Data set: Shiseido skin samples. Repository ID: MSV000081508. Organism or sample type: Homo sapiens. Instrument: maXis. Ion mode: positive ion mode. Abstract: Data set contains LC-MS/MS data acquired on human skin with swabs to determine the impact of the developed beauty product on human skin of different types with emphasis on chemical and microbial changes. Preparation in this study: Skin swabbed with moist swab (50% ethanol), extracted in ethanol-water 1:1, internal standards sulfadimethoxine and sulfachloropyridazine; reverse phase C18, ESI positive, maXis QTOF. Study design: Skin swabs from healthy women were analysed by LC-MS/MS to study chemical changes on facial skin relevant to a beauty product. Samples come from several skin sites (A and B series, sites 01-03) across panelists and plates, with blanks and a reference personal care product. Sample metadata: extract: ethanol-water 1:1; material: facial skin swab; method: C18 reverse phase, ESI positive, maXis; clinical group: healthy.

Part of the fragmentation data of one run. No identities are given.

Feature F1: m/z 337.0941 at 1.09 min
133.0933 → 1000
205.9635 → 617
239.8893 → 841
275.2039 → 947
279.1826 → 192
292.3242 → 192
315.0321 → 798
318.8772 → 947

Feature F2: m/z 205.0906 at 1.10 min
118.0660 → 41
142.0626 → 44
146.0579 → 227
146.0962 → 55
159.0891 → 139
167.9656 → 35
170.0520 → 41
185.9704 → 57
188.0686 → 1000
188.1084 → 58
188.9745 → 66
189.0730 → 99
191.9082 → 21
193.0215 → 21

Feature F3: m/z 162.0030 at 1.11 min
84.9688 → 608
125.9957 → 180
162.0046 → 1000

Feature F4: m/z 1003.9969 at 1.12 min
84.9087 → 140
88.9353 → 35
182.0042 → 37
230.9830 → 35
276.9722 → 35
747.6220 → 90
754.7172 → 77
788.7796 → 115
794.0323 → 40
807.8800 → 35
811.7447 → 135
837.5736 → 121
921.9743 → 56
922.6023 → 75
943.9891 → 1000
944.9260 → 267
944.9949 → 319
949.5851 → 58

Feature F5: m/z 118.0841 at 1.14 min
102.0537 → 212
118.0868 → 1000

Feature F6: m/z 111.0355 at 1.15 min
87.7813 → 195
88.0262 → 860
90.5250 → 465
90.7501 → 98
91.0260 → 51
98.5112 → 1000
99.0084 → 703
99.5320 → 377

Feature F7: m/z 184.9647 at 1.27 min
133.9743 → 975
143.9970 → 658
149.1015 → 650
158.0106 → 450
160.9721 → 433
162.0071 → 517
166.9857 → 483
170.0322 → 700
172.9736 → 1000

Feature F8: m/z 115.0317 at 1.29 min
114.0912 → 1000
114.2456 → 146
114.3050 → 128
115.0325 → 465
115.5106 → 134

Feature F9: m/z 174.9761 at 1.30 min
110.0038 → 78
125.0006 → 248
125.9589 → 133
138.9634 → 308
152.0259 → 176
156.0296 → 173
157.9875 → 190
166.1013 → 213
174.9784 → 1000

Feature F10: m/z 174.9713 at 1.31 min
96.0246 → 21
106.9917 → 70
125.0017 → 97
146.0287 → 63
156.9666 → 145
157.0502 → 122
164.0535 → 82
174.9742 → 1000

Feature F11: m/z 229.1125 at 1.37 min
84.0420 → 101
183.1107 → 1000
192.9654 → 185
207.0492 → 238

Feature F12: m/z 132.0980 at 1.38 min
86.0943 → 567
114.0617 → 375
132.0977 → 1000

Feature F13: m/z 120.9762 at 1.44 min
84.9591 → 1000
84.9941 → 156
86.9938 → 112
97.0246 → 82
102.9721 → 521
103.0533 → 167
104.0705 → 183
120.9795 → 457

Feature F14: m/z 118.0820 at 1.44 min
101.0583 → 135
118.0857 → 1000

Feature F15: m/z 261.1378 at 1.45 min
93.8575 → 143
132.0958 → 1000
217.8202 → 143
240.0736 → 785
240.1920 → 143
242.9043 → 516
245.1274 → 357
249.9459 → 841

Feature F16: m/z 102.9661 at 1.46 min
79.0162 → 81
79.0288 → 295
84.9568 → 1000
88.0234 → 556
97.0303 → 285
102.9671 → 193

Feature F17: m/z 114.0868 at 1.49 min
114.0682 → 172
114.0909 → 1000

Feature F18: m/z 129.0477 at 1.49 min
111.0791 → 329
112.0763 → 349
129.0472 → 1000

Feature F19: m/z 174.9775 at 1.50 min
115.0373 → 956
125.0015 → 911
148.0300 → 1000
156.9716 → 733

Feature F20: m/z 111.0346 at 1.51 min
90.5929 → 51
99.5312 → 1000
104.6942 → 106
107.5168 → 240

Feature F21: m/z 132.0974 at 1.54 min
86.0951 → 224
90.0484 → 131
113.9639 → 403
129.0330 → 227
132.0983 → 1000

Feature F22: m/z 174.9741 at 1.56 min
148.0263 → 893
152.9650 → 1000
156.9588 → 333

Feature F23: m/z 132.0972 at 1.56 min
86.0959 → 1000
112.0337 → 964

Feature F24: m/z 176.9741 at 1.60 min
88.9653 → 197
125.0024 → 549
141.9557 → 566
142.9873 → 640
150.0785 → 623
158.0040 → 803
158.9590 → 861
158.9770 → 631
159.9671 → 1000
167.0209 → 631

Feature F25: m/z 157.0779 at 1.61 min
93.0688 → 223
102.9688 → 240
125.0040 → 245
139.9678 → 248
157.0818 → 1000

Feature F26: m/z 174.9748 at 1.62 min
155.0307 → 545
155.9968 → 527
156.9688 → 527
157.9586 → 108
158.0011 → 1000

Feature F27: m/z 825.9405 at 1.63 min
131.0745 → 159
134.8367 → 159
171.7920 → 159
177.9832 → 1000
188.7982 → 159
247.8894 → 920
263.9004 → 495
274.9269 → 708
339.9189 → 717
426.9486 → 265
440.4952 → 159
447.9166 → 487
471.9026 → 310
545.1495 → 584
545.9581 → 442
569.7499 → 611
581.9240 → 442
583.1953 → 159
583.9193 → 460
588.8903 → 495
593.4153 → 97
662.2086 → 230
684.8600 → 814
686.8209 → 637
688.6448 → 699
693.9059 → 212
693.9576 → 327
694.9342 → 708
695.9488 → 557
709.6819 → 708
776.3691 → 159
822.0261 → 982
823.9933 → 133

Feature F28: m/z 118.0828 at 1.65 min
117.9562 → 139
118.0313 → 131
118.0876 → 1000

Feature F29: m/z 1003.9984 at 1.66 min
359.1272 → 28
397.6800 → 28
418.2991 → 28
430.9445 → 29
477.8718 → 112
545.9442 → 37
564.9244 → 150
604.9548 → 81
605.4066 → 50
657.9337 → 56
722.1704 → 105
738.1124 → 73
773.9198 → 155
789.9743 → 67
825.9001 → 84
835.6580 → 133
839.2635 → 25
872.2141 → 152
873.1478 → 99
874.6570 → 105
879.6176 → 132
893.6089 → 104
907.4539 → 70
921.8803 → 74
922.0095 → 84
932.3787 → 37
935.4456 → 76
943.7861 → 102
943.9892 → 1000
944.8135 → 57
944.9781 → 90
945.0256 → 99
945.2264 → 101

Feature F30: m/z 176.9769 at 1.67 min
131.0695 → 151
157.9989 → 169
158.9686 → 169
159.9682 → 1000
176.9737 → 365

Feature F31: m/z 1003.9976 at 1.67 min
283.1760 → 32
366.9214 → 169
433.9304 → 88
478.4341 → 27
647.8198 → 112
714.6005 → 71
747.7346 → 77
781.2556 → 88
789.9849 → 79
798.8572 → 79
922.0004 → 47
923.0103 → 73
931.2109 → 39
943.9329 → 76
943.9973 → 1000
944.9908 → 390
945.3727 → 83
946.6117 → 89

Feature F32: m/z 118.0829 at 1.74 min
83.5854 → 45
118.0836 → 1000

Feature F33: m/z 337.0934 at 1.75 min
99.0796 → 815
213.8884 → 1000
308.2158 → 670
334.8984 → 443

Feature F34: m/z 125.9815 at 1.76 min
89.9563 → 510
106.9969 → 1000
107.9713 → 258
117.0143 → 371

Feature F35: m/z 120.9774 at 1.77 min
84.9578 → 694
102.0084 → 137
102.9698 → 1000
111.0357 → 171
120.9805 → 132

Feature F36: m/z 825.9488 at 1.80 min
119.8563 → 192
214.1700 → 202
245.8914 → 979
252.9276 → 330
263.8997 → 415
274.9306 → 936
286.8924 → 745
307.8475 → 415
307.9051 → 681
339.8907 → 734
357.9476 → 777
367.8353 → 543
410.3219 → 192
456.9568 → 777
502.5631 → 255
559.9294 → 777
581.9103 → 692
581.9493 → 638
689.9852 → 170
693.9434 → 628
706.7259 → 628
718.2654 → 1000
734.3010 → 724
734.8506 → 596
779.7275 → 628
780.1426 → 702
791.7051 → 628
822.0428 → 319

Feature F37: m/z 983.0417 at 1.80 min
205.0527 → 37
238.9563 → 191
293.2071 → 216
478.9512 → 204
520.8647 → 152
526.5003 → 41
533.6758 → 204
565.9518 → 200
570.8120 → 148
599.2792 → 37
672.9224 → 183
677.9603 → 146
678.9810 → 74
717.3496 → 49
732.7172 → 105
789.9803 → 132
791.0101 → 66
791.0472 → 99
792.0002 → 140
812.5604 → 37
823.0300 → 140
830.9905 → 115
866.7997 → 136
881.6456 → 150
914.6426 → 89
922.0132 → 1000
923.0014 → 181
927.9524 → 60
943.9481 → 84
944.0001 → 271
945.0048 → 257
946.4758 → 33
981.0121 → 111

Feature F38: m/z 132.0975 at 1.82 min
86.0952 → 401
98.9747 → 145
113.9641 → 113
132.1008 → 1000

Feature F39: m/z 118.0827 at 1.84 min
100.9978 → 177
118.0858 → 1000

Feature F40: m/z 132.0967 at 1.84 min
113.9701 → 202
132.0990 → 1000
